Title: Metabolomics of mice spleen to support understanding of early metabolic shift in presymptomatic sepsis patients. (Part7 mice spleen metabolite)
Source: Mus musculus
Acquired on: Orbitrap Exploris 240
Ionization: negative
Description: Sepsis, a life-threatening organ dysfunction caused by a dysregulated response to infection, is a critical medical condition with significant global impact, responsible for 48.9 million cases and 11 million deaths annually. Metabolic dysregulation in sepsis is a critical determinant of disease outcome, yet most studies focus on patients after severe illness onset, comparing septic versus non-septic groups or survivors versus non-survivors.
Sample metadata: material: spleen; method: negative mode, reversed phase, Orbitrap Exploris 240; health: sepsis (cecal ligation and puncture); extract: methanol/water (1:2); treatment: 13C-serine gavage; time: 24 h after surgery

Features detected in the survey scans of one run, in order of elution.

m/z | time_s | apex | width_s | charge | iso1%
415.231 | 336 | 9.3e4 | 2 | - | -
471.294 | 336 | 9.1e4 | 3 | - | -
452.192 | 337 | 1.7e5 | 3 | - | -
530.209 | 337 | 1.4e5 | 3 | - | -
157.872 | 337 | 9.6e4 | 5 | - | -
324.151 | 337 | 8.3e4 | 3 | - | -
178.978 | 338 | 5.6e5 | 15 | - | -
346.047 | 338 | 4.5e5 | 3 | 1 | 12
316.151 | 338 | 4.0e5 | 3 | - | -
135.902 | 338 | 3.8e5 | 5 | - | -
336.018 | 338 | 2.9e5 | 3 | - | -
346.209 | 338 | 2.4e5 | 3 | - | -
180.900 | 338 | 2.2e5 | 5 | - | -
126.881 | 338 | 2.0e5 | 5 | - | -
215.869 | 338 | 1.6e5 | 5 | - | -
180.973 | 338 | 1.5e5 | 15 | - | -
443.214 | 338 | 1.4e5 | 3 | - | -
125.873 | 338 | 1.4e5 | 4 | - | -
325.990 | 338 | 1.3e5 | 3 | - | -
465.121 | 338 | 1.3e5 | 3 | - | -
301.050 | 338 | 1.3e5 | 3 | - | -
300.204 | 338 | 1.1e5 | 4 | - | -
430.144 | 338 | 1.0e5 | 3 | - | -
256.955 | 338 | 9.7e4 | 5 | - | -
164.836 | 338 | 9.7e4 | 15 | - | -
183.848 | 338 | 9.4e4 | 5 | - | -
338.015 | 338 | 8.7e4 | 5 | - | -
326.997 | 338 | 8.3e4 | 3 | - | -
781.423 | 338 | 7.7e4 | 3 | - | -
192.993 | 338 | 6.8e4 | 15 | - | -
162.839 | 338 | 3.1e5 | 15 | - | -
520.299 | 338 | 3.1e5 | 2 | - | -
766.350 | 338 | 2.4e5 | 3 | 1 | 32
332.183 | 338 | 2.3e5 | 3 | - | -
207.931 | 338 | 1.6e5 | 15 | - | -
442.032 | 338 | 1.4e5 | 3 | - | -
402.149 | 338 | 1.4e5 | 3 | - | -
291.021 | 338 | 1.1e5 | 3 | - | -
324.133 | 338 | 9.9e4 | 3 | - | -
881.377 | 338 | 9.8e4 | 3 | - | -
